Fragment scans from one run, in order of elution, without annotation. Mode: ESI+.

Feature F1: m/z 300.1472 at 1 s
87.1060:110 95.0713:184 99.1058:193 143.0185:35 169.1279:81 173.1644:106 217.8603:131 224.1505:98 227.2109:162 255.2475:81 258.9499:71 282.2239:999

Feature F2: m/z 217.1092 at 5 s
111.1412:93 155.1244:861 156.1990:73 158.1526:147 173.1391:999 199.2057:636

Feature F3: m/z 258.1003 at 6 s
118.0874:11 128.0879:13 203.0826:14 240.2463:13 248.7811:15 258.0968:999

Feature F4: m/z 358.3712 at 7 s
106.1379:245 115.1049:238 127.1623:150 131.1025:204 145.0349:74 156.9224:41 220.2238:107 228.1655:168 267.2830:64 272.9855:414 276.1643:129 284.3145:999 299.0765:51 300.2129:164 315.2208:607 336.1229:76 340.3466:843 341.3489:600

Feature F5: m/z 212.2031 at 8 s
86.0789:267 119.9095:90 123.0952:35 126.1018:182 136.1178:999 152.0180:198 153.0614:55 177.0546:25 179.1638:156 180.1147:480 194.1494:131 195.1462:269

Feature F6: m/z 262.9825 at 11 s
81.2259:47 105.0632:999 124.1695:63 155.3077:110 165.2505:278 171.6040:176 181.0510:50 205.2132:92 219.3174:131 222.3253:126 245.3533:394 246.6936:28

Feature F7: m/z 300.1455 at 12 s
218.1096:206 239.2524:68 240.1069:29 240.9501:23 256.1319:33 268.3002:999 282.2681:699 283.3239:316 283.9427:102

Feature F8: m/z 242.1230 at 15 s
80.9492:241 138.1522:450 160.1002:173 182.1878:999 197.1777:924 198.2253:613 206.1137:402 214.1913:304 225.2611:849

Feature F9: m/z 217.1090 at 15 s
111.0703:116 112.1284:112 129.1504:80 131.0197:42 143.1776:77 155.1381:805 158.1105:43 171.1705:104 173.1409:955 176.1513:217 199.2169:999

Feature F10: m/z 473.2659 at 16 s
141.1076:67 195.2063:36 197.1090:442 209.1396:330 281.8626:43 283.1899:233 297.1936:358 321.0199:287 333.2272:164 357.2358:999 383.8421:161 385.0765:173 390.8813:702 394.0503:197 413.2079:445 415.2519:445 417.1757:411 429.3760:227 454.9333:42 455.8135:265

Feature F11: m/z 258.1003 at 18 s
105.9139:15 107.8979:14 158.0256:12 160.8629:15 186.0579:22 189.0480:13 202.8103:12 258.0969:999

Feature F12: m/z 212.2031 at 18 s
136.1320:999 138.1009:404 178.0275:435 179.1346:502 194.1237:646

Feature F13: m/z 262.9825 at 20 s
104.9745:999 149.1725:46 165.0622:185 205.1317:52 208.0920:73 233.2695:130 245.2880:410

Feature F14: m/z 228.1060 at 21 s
168.0884:21 179.0641:25 192.0438:26 209.0585:27 228.1057:999

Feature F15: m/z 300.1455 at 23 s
67.0636:42 78.8770:132 212.2052:96 215.1131:105 232.0941:86 239.2685:49 241.1326:33 242.2184:34 256.1884:63 258.2267:82 268.3264:999 282.2987:625 283.2668:404

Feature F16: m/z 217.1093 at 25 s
121.0959:87 130.1726:42 155.0172:562 157.0151:61 158.1328:265 173.1036:999 176.0287:33 199.1361:669

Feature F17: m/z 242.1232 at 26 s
95.0682:53 200.0524:98 223.2086:513 224.1335:999 225.1708:341

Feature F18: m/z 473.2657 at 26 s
179.0938:126 181.0874:572 183.0667:54 211.0342:168 218.1624:95 261.3257:314 265.2696:73 275.7464:240 285.2089:445 303.1705:467 341.2923:88 353.1980:41 369.3146:100 375.3469:161 387.9645:317 391.1675:390 396.9627:137 413.2013:999 414.2372:204 414.8975:219 447.0246:310 455.3543:742

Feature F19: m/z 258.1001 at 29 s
94.9852:12 132.9108:11 170.9053:13 175.0106:16 184.2349:13 258.0970:999

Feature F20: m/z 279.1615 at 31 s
142.1048:303 151.0288:353 186.9113:347 213.7507:358 220.9703:999 244.8896:311

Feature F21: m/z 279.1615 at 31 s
57.0095:35 67.0907:53 140.1384:25 147.0274:61 149.0145:432 163.1584:104 173.2205:123 197.0810:126 203.0962:78 205.0276:999 209.1574:36 220.8383:67 233.0603:35 261.2114:301

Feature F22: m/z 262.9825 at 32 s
74.0978:99 105.0338:597 133.1533:134 137.1459:70 142.1740:191 181.0317:207 186.2025:131 245.2979:999 246.2183:244

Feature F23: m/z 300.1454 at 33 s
102.0192:191 106.1444:82 205.2068:175 211.1670:84 212.1857:34 230.2119:268 231.2270:137 236.8035:57 239.2612:71 240.9338:99 242.0876:338 243.2895:116 258.2333:688 272.1964:99 277.0102:45 282.3101:999 283.2166:348

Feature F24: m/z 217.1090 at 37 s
128.9420:89 130.0633:82 143.1371:86 155.1417:480 157.9819:89 159.1305:31 173.1382:999 175.9309:82 199.1824:562 200.0040:103

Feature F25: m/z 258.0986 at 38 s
172.8696:14 182.0910:13 207.8013:14 238.3013:15 252.1858:13 258.0965:999

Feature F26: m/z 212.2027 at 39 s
100.0920:172 124.0783:823 144.9345:241 152.1271:597 179.1424:999

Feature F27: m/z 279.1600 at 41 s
81.0272:51 149.1040:233 165.2072:76 167.1173:31 168.2002:24 179.1631:22 196.9135:69 203.2289:57 204.1852:63 205.1581:999 219.1558:38 221.1193:124 223.1853:68 232.7904:27 261.3155:269 262.2352:59

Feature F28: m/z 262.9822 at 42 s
68.0565:177 81.1128:30 105.1434:532 132.9754:43 178.0634:60 181.0307:326 181.8253:75 203.0591:103 205.0197:148 245.2346:999

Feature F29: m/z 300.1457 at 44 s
81.0793:117 99.0203:87 149.1006:88 197.2337:61 199.2012:63 200.1631:96 208.1620:44 217.9462:31 256.0959:53 262.1054:27 264.2583:59 265.2546:37 268.3357:999 282.2953:366 283.3041:309

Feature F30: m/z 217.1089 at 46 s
110.1334:20 111.0438:105 145.0605:20 155.0707:469 165.0340:21 166.9485:24 172.8162:23 173.0809:280 217.1071:999

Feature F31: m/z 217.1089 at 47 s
111.1273:61 155.1505:999 158.0497:359 159.0088:83 173.0663:730 176.0310:34 199.1829:562

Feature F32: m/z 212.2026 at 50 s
122.0788:196 126.1692:220 136.0771:999 138.1025:26 151.1477:173 152.1288:133 153.1250:56 180.0937:594 194.0329:811

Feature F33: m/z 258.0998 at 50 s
109.0771:14 117.8423:13 154.9629:13 162.8475:13 219.1304:17 258.0969:999

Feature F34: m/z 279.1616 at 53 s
100.0135:319 130.0097:250 136.8658:347 149.0242:277 186.1335:242 203.2286:218 210.8298:220 220.9724:999

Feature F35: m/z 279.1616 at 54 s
104.9465:54 135.0299:47 149.1286:490 175.1763:23 192.7752:30 194.1969:37 197.1940:137 201.1467:100 205.1448:999 215.1503:112 219.0580:108 221.1415:166 223.1693:38 251.1925:80

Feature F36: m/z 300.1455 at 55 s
122.9796:170 177.1286:55 185.2354:105 188.2132:113 190.1542:37 199.1532:340 209.1091:164 215.0549:252 224.2827:142 259.1081:183 283.2850:999

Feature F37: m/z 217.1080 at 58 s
83.0919:110 111.1136:512 128.0134:21 128.8899:158 136.0406:36 155.1287:999 156.9939:112 158.0218:553 199.2282:742

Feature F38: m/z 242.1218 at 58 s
109.1504:77 142.1340:285 154.1494:117 156.9892:363 182.2293:79 196.1243:415 207.1855:95 223.2651:47 224.2600:481 225.1942:999

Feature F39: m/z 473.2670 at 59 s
121.1304:294 122.9524:86 197.1344:354 211.1933:189 261.1808:264 297.8637:162 303.2077:188 313.2670:317 318.9640:288 321.0753:241 327.2480:184 341.3400:162 357.2202:377 386.8618:95 389.4299:442 390.9833:938 405.3502:350 406.0294:122 410.1088:87 412.7637:114 413.4240:262 415.1169:999 428.9285:332 446.8445:94 455.3853:43 456.1006:278

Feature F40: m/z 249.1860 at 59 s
118.1484:92 161.1338:739 163.2083:21 175.1069:23 176.1611:999 191.2167:42 193.2342:69 221.1418:29 231.2569:27 232.9345:27

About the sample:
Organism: Homo sapiens
Instrument: LTQ Orbitrap Velos
Material: cells
Treatment: viral protein orf9b plasmid
Strain: HEK293T
Time: 48 h
Study: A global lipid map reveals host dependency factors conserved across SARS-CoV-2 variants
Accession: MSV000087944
